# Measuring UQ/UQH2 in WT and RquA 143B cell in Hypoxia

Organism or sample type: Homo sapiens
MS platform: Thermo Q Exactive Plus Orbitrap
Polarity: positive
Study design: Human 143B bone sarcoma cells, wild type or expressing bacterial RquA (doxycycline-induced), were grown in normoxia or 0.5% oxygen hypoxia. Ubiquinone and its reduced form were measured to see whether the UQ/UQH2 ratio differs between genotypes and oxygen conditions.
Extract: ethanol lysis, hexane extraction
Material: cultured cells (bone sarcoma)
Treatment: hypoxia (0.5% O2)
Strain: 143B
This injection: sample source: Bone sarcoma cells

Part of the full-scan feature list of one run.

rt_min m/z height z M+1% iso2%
0.76 809.584 2.8e6 - - -
0.76 850.551 2.6e6 1 50 17
0.76 634.877 2.2e6 1 10 4
0.76 702.865 1.6e6 1 11 4
0.76 876.568 1.5e6 1 52 27
0.76 770.849 9.9e5 1 14 5
0.76 918.541 8.9e5 1 54 20
0.76 838.838 8.8e5 1 14 5
0.76 906.826 7.6e5 1 14 6
0.76 974.814 5.0e5 1 16 -
0.76 944.556 4.7e5 1 57 34
0.76 986.528 4.3e5 1 48 18
0.76 644.831 3.0e5 1 15 16
0.76 858.604 2.0e5 1 50 -
0.76 712.819 2.2e5 1 14 -
0.77 790.543 3.0e5 - - -
0.77 836.596 5.5e5 - - -
0.79 791.532 2.0e5 - - -
0.79 824.542 1.2e6 1 47 -
0.79 785.578 5.4e5 - - -
0.79 798.531 2.1e6 1 46 -
0.79 790.630 2.3e5 - - -
0.80 800.549 4.1e5 1 36 -
0.82 800.642 2.3e5 - - -
0.82 705.533 2.0e5 - - -
0.82 760.362 3.3e5 - - -
0.82 678.508 2.3e5 1 48 18
0.82 928.631 2.1e5 1 50 -
0.82 760.471 5.4e5 - - -
0.82 817.718 1.8e5 - - -
0.83 884.595 5.7e5 1 48 -
0.84 860.503 3.0e5 - - -
0.84 776.655 1.8e5 - - -
0.85 840.562 9.8e5 1 46 10
0.86 647.457 2.0e5 1 42 -
0.86 663.449 3.0e5 - - -
0.87 796.546 1.1e6 1 43 -
0.87 751.526 3.2e5 - - -
0.89 861.502 1.8e5 - - -
0.89 798.633 2.9e5 - - -
0.89 752.516 2.1e6 1 45 14
0.89 760.470 5.0e5 - - -
0.91 886.519 1.9e5 - - -
0.91 708.488 3.2e6 1 42 11
0.91 760.303 3.0e5 1 47 -
0.91 751.543 2.1e5 - - -
0.94 664.462 4.4e6 1 38 10
0.94 614.621 3.3e5 - - -
0.94 817.716 1.9e5 - - -
0.95 838.635 4.5e5 - - -
0.95 627.534 3.8e5 1 43 17
0.95 760.876 2.1e5 1 44 -
0.95 727.545 1.9e5 - - -
0.95 816.694 3.9e5 - - -
0.96 621.440 1.9e6 1 23 -
0.96 761.481 2.9e5 - - -
0.96 620.437 5.4e6 - - -
0.97 669.420 2.3e5 - - -
0.97 625.392 2.1e5 1 43 -
0.97 641.366 2.0e5 - - -
0.97 800.650 3.4e5 - - -
0.98 761.482 2.6e5 - - -
0.98 766.553 1.8e5 - - -
0.98 678.523 1.8e5 - - -
0.99 630.621 2.3e5 - - -
0.99 632.636 2.2e5 1 41 -
0.99 641.366 3.6e5 - - -
0.99 625.393 3.4e5 1 31 -
1.01 786.482 2.6e5 - - -
1.01 800.642 3.3e5 - - -
1.01 612.607 4.6e5 1 42 -
1.01 799.662 1.9e5 - - -
1.02 678.508 2.0e5 - - -
1.03 693.555 2.9e5 - - -
1.03 760.470 5.2e5 - - -
1.04 776.563 4.3e5 - - -
1.07 750.526 2.3e5 - - -
1.07 769.558 2.0e6 - - -
1.08 664.458 2.2e5 1 38 -
1.12 750.545 2.1e5 - - -
1.13 768.554 3.9e6 - - -
1.13 760.470 5.1e5 - - -
1.15 800.639 3.4e5 - - -
1.16 718.546 3.3e6 - - -
1.16 800.642 3.2e5 - - -
1.20 719.550 1.5e6 - - -
1.20 760.471 5.0e5 - - -
1.24 850.670 2.1e5 - - -
1.27 664.452 2.4e5 - - -
1.27 620.438 2.0e5 - - -
1.28 760.471 4.9e5 - - -
1.29 817.716 1.9e5 - - -
1.39 614.621 2.8e5 1 41 -
1.39 613.613 1.8e5 - - -
1.40 777.554 4.8e5 - - -
1.41 760.470 4.5e5 - - -
1.42 761.475 2.0e5 - - -
1.44 776.545 8.6e5 - - -
1.44 664.542 1.8e5 - - -
1.49 647.456 1.8e5 1 43 -
1.49 663.451 3.4e5 - - -
1.51 704.519 2.0e5 - - -
1.52 760.470 4.3e5 - - -
1.54 761.479 2.1e5 - - -
1.55 760.470 3.9e5 - - -
1.59 760.470 4.2e5 - - -
1.59 817.717 1.9e5 - - -
1.60 816.690 3.9e5 - - -
1.60 603.533 3.9e5 - - -
1.60 664.540 1.9e5 - - -
1.67 837.620 4.6e5 - - -
1.67 761.479 2.0e5 - - -
1.71 613.615 2.2e5 - - -
1.71 815.703 8.8e5 - - -
1.72 744.560 3.9e6 - - -
1.72 836.617 8.3e5 - - -
1.72 795.585 7.7e5 - - -
1.72 764.604 3.4e5 - - -
1.72 704.519 1.8e5 - - -
1.80 817.717 1.8e5 - - -
1.84 816.679 3.6e5 - - -
1.89 816.675 3.0e5 - - -
1.91 791.620 1.8e5 - - -
1.92 807.572 1.1e6 - - -
1.92 816.685 3.4e5 - - -
1.94 816.676 3.4e5 - - -
1.95 663.450 2.5e5 - - -
1.96 612.608 7.1e5 1 49 -
1.96 614.622 4.9e5 1 42 16
1.97 806.569 2.1e6 - - -
2.04 791.640 2.0e5 - - -
2.09 816.679 3.8e5 - - -
2.11 632.635 2.0e5 1 38 -
2.13 834.595 4.6e5 - - -
2.14 832.584 2.2e6 - - -
2.14 816.673 3.8e5 - - -
2.14 817.714 1.9e5 - - -
2.15 833.587 1.2e6 - - -
2.20 612.608 6.3e5 - - -
2.25 647.456 1.9e5 1 44 -
2.26 663.452 4.2e5 - - -
2.27 776.535 3.0e5 - - -
2.31 776.559 2.6e5 - - -
2.32 760.470 2.4e5 - - -
2.36 815.678 6.2e5 - - -
2.38 816.676 3.2e5 - - -
2.41 815.698 6.6e5 - - -
2.42 630.623 2.2e5 1 44 -
2.45 760.470 2.4e5 - - -
2.47 815.696 6.4e5 - - -
2.47 816.667 3.5e5 - - -
2.50 709.547 2.1e5 - - -
2.50 706.538 1.0e7 - - -
2.50 752.558 1.5e6 - - -
2.50 816.664 4.0e5 - - -
2.50 799.653 1.9e5 - - -
2.51 753.561 7.3e5 - - -
2.52 663.450 4.8e5 1 43 -
2.52 647.456 2.5e5 - - -
2.53 614.621 3.0e5 - - -
2.53 613.615 2.1e5 - - -
2.54 707.541 4.4e6 1 26 -
2.54 782.568 4.0e6 - - -
2.54 754.542 9.7e5 - - -
2.54 702.545 8.9e5 - - -
2.54 675.543 5.9e5 - - -
2.54 728.531 5.3e5 1 46 -
2.54 802.670 4.1e5 - - -
2.54 785.583 2.8e5 - - -
2.54 791.628 2.4e5 - - -
2.54 804.548 2.1e5 1 56 -
2.54 755.543 3.7e5 - - -
2.55 783.571 2.0e6 - - -
2.55 791.621 2.5e5 - - -
2.56 676.544 2.8e5 - - -
2.58 791.617 2.5e5 - - -
2.60 816.667 4.0e5 - - -
2.61 862.632 4.7e5 - - -
2.61 863.636 2.4e5 - - -
2.63 815.673 7.9e5 - - -
2.65 816.662 3.6e5 - - -
2.67 791.602 2.5e5 - - -
2.70 791.611 2.7e5 - - -
2.72 612.608 5.8e5 1 50 -
2.72 816.662 3.8e5 - - -
2.73 701.561 3.5e5 - - -
2.75 663.452 3.2e5 1 46 -
2.76 791.600 2.4e5 - - -
2.87 630.624 2.3e5 1 39 -
2.87 647.456 1.8e5 - - -
2.87 663.452 4.5e5 1 31 -
2.87 864.652 2.0e5 - - -
2.92 733.557 8.2e6 - - -
2.95 732.554 1.8e7 - - -
2.95 790.624 1.2e6 - - -
2.95 816.666 4.0e5 - - -
2.97 791.596 2.9e5 - - -
3.00 791.605 2.8e5 - - -
3.03 816.658 3.2e5 - - -
3.05 689.559 5.6e5 - - -
3.05 816.666 3.4e5 - - -
3.09 791.606 2.8e5 - - -
3.09 612.608 5.1e5 1 52 -
3.10 614.621 2.9e5 1 46 26
3.10 816.663 3.6e5 - - -
3.10 785.574 2.1e5 - - -
3.13 791.596 2.9e5 - - -
3.14 785.577 1.9e5 - - -
3.14 663.451 2.3e5 1 44 -
3.19 816.669 3.4e5 - - -
3.19 791.595 3.0e5 - - -
3.23 785.592 1.9e5 - - -
3.25 791.598 3.0e5 - - -
3.25 816.664 3.5e5 - - -
3.27 816.653 3.5e5 - - -
3.34 816.665 3.4e5 - - -
3.37 816.668 3.3e5 - - -
3.38 815.670 7.7e5 - - -
3.38 791.601 2.4e5 - - -
3.40 663.452 3.6e5 1 41 12
3.54 785.594 3.1e5 - - -
3.58 703.480 1.8e5 - - -
3.59 605.545 1.8e5 - - -
3.62 791.614 2.0e5 - - -
3.64 703.481 2.1e5 - - -
3.66 630.622 2.8e5 1 45 -
3.66 632.637 2.3e5 1 36 18
3.69 776.630 2.9e5 - - -
3.69 703.575 1.5e7 - - -
3.69 726.560 2.6e5 - - -
3.70 725.555 5.0e5 - - -
3.72 704.578 6.7e6 - - -
3.72 791.604 2.3e5 - - -
3.72 776.626 2.7e5 - - -
3.72 605.545 1.8e5 - - -
3.76 703.480 2.1e5 - - -
3.77 682.562 5.3e5 - - -
3.77 700.573 1.5e6 1 43 -
3.77 811.615 3.1e5 - - -
3.77 781.555 2.9e5 - - -
3.77 791.624 2.5e5 - - -
3.78 816.669 3.9e5 - - -
3.78 683.565 2.2e5 1 31 -
3.79 663.452 2.7e5 1 46 -
3.81 815.669 8.3e5 1 45 -
3.82 780.560 5.8e5 - - -
3.90 758.569 1.4e7 1 46 -
3.90 809.587 1.8e6 - - -
3.91 760.584 1.5e7 - - -
3.91 808.584 3.4e6 - - -
3.91 690.544 1.1e6 - - -
3.91 832.583 3.0e5 1 56 -
3.91 807.571 1.9e5 - - -
3.94 866.669 1.9e5 - - -
3.94 706.550 2.2e6 - - -
3.95 763.604 1.3e6 - - -
3.95 778.571 7.6e5 - - -
3.95 824.647 5.0e5 - - -
3.95 729.568 2.3e5 - - -
3.96 730.576 3.0e5 - - -
3.96 828.681 2.1e5 1 61 -
3.96 786.599 1.1e7 - - -
3.96 762.598 3.6e6 - - -
3.96 745.593 2.4e6 - - -
3.96 812.615 2.3e6 - - -
3.96 772.619 1.9e6 - - -
3.96 794.601 1.3e6 1 41 -
3.96 766.573 1.3e6 - - -
3.96 749.617 9.5e5 - - -
3.96 776.629 6.3e5 - - -
3.96 728.560 3.7e5 - - -
3.96 871.695 1.8e5 - - -
3.96 742.574 4.2e5 - - -
3.96 851.672 2.0e5 - - -
3.97 779.575 3.9e5 - - -
3.97 722.596 6.0e5 1 21 -
3.97 864.650 3.0e5 1 44 -
3.97 788.614 1.3e7 1 48 13
3.97 746.602 9.8e6 1 46 28
3.97 761.588 6.5e6 - - -
3.97 784.585 6.3e6 1 48 -
3.97 720.588 5.7e6 - - -
3.97 787.600 5.2e6 - - -
3.97 744.590 5.1e6 - - -
3.97 705.588 3.9e6 - - -
3.97 796.612 3.7e6 - - -
3.97 792.589 3.5e6 1 53 -
3.97 814.630 3.1e6 - - -
3.97 813.692 2.4e6 - - -
3.97 834.599 2.4e6 - - -
3.97 770.602 2.3e6 1 50 -
3.97 718.574 2.1e6 1 43 -
3.97 820.618 1.6e6 1 55 -
3.97 815.664 1.4e6 - - -
3.97 735.571 1.1e6 - - -
3.97 822.633 1.0e6 - - -
3.97 773.624 9.6e5 - - -
3.97 836.617 9.5e5 1 42 -
3.97 802.666 7.9e5 1 45 -
3.97 800.626 7.9e5 - - -
3.97 811.679 7.7e5 - - -
3.97 767.576 6.4e5 - - -
3.97 691.546 5.0e5 - - -
3.97 693.561 4.9e5 - - -
3.97 862.633 4.3e5 1 54 -
3.97 838.637 4.1e5 1 47 -
3.97 850.663 3.9e5 - - -
3.97 610.591 3.6e5 1 46 -
3.97 616.637 3.2e5 - - -
3.97 870.690 2.9e5 - - -
3.97 844.673 2.7e5 - - -
3.97 826.670 2.4e5 - - -
3.97 848.657 2.3e5 - - -
3.97 750.610 2.0e5 - - -
3.97 743.578 2.0e5 - - -
3.97 774.612 4.0e6 1 47 -
3.97 717.563 6.6e5 - - -
3.97 702.577 4.2e5 - - -
3.97 817.693 2.9e5 - - -
3.97 825.654 2.5e5 - - -
3.98 736.577 2.8e5 - - -
3.98 612.607 2.5e6 1 46 -
3.98 614.621 1.3e6 1 45 -
3.98 716.559 1.5e6 - - -
3.98 835.602 1.3e6 - - -
3.98 798.631 1.2e6 1 37 -
3.98 823.636 5.1e5 - - -
3.98 801.631 4.3e5 - - -
3.98 721.592 2.5e6 - - -
3.98 797.616 1.9e6 - - -
3.98 692.559 1.2e6 - - -
3.98 816.664 7.5e5 - - -
3.98 842.668 2.3e5 - - -
3.99 818.598 7.5e5 1 53 -
3.99 852.680 1.9e5 - - -
3.99 845.678 2.0e5 - - -
4.01 663.452 1.8e5 1 49 -
4.03 815.651 1.2e6 - - -
4.05 811.656 4.7e5 - - -
4.05 769.590 5.8e5 - - -
4.06 768.587 1.2e6 - - -
4.06 738.507 5.7e5 1 49 -
4.07 804.571 1.8e5 - - -
4.07 628.194 2.4e5 1 53 49
4.08 815.648 7.7e5 - - -
4.11 706.531 7.0e5 - - -
4.15 728.604 2.4e5 1 52 -
4.17 764.507 2.7e5 1 53 -
4.17 815.647 3.3e5 - - -
4.17 813.665 2.9e5 - - -
4.22 632.395 8.5e5 1 43 12
4.22 615.368 7.5e5 1 46 12
4.23 934.640 2.4e6 1 63 24
4.23 702.214 4.6e5 1 69 54
4.23 607.391 2.7e5 1 41 10
4.23 939.592 2.0e5 1 66 -
4.24 674.516 2.3e5 1 45 12
4.24 725.517 2.2e5 1 48 -
4.25 628.622 2.4e5 1 38 -
4.25 634.647 2.0e5 - - -
4.26 751.533 3.7e5 1 51 -
4.28 806.609 3.5e5 1 51 -
4.28 811.577 2.3e5 - - -
4.30 711.540 2.6e5 1 46 13
4.30 665.433 2.3e5 1 42 12
4.31 808.592 3.4e5 1 55 -
4.31 619.412 2.4e5 1 43 10
4.31 972.735 2.1e5 - - -
4.31 813.590 2.0e5 - - -
4.32 737.554 2.9e5 - - -
4.32 830.656 2.4e5 1 55 -
4.33 809.591 1.8e5 - - -
4.33 696.473 4.3e5 1 47 12
4.34 679.448 9.7e5 1 46 11
4.34 776.233 2.5e5 1 77 60
4.35 749.601 3.5e5 1 24 -
4.36 774.611 1.3e6 1 47 14
4.36 753.549 6.6e5 1 53 -
4.36 779.564 1.3e6 1 54 18
4.37 805.576 2.0e5 - - -
4.37 806.575 2.4e5 1 41 -
4.38 810.585 2.7e5 1 42 -
4.38 815.615 2.4e5 1 53 -
4.42 628.630 1.8e5 - - -
4.42 647.422 1.8e5 1 46 -
4.43 792.676 5.0e5 1 56 -
4.44 739.570 6.5e6 1 48 13
4.44 765.586 3.8e6 - - -
4.44 766.577 2.4e6 1 29 -
4.44 784.574 3.6e6 - - -
4.44 812.601 1.5e6 - - -
4.44 791.618 5.3e5 - - -
4.44 755.549 4.7e5 - - -
4.45 832.664 1.0e7 1 55 -
4.45 734.581 2.1e6 1 42 -
4.45 848.646 7.2e5 1 54 -
4.45 764.620 1.9e5 - - -
4.45 792.683 1.5e6 - - -
4.45 817.614 4.5e5 - - -
4.45 837.606 3.3e5 - - -
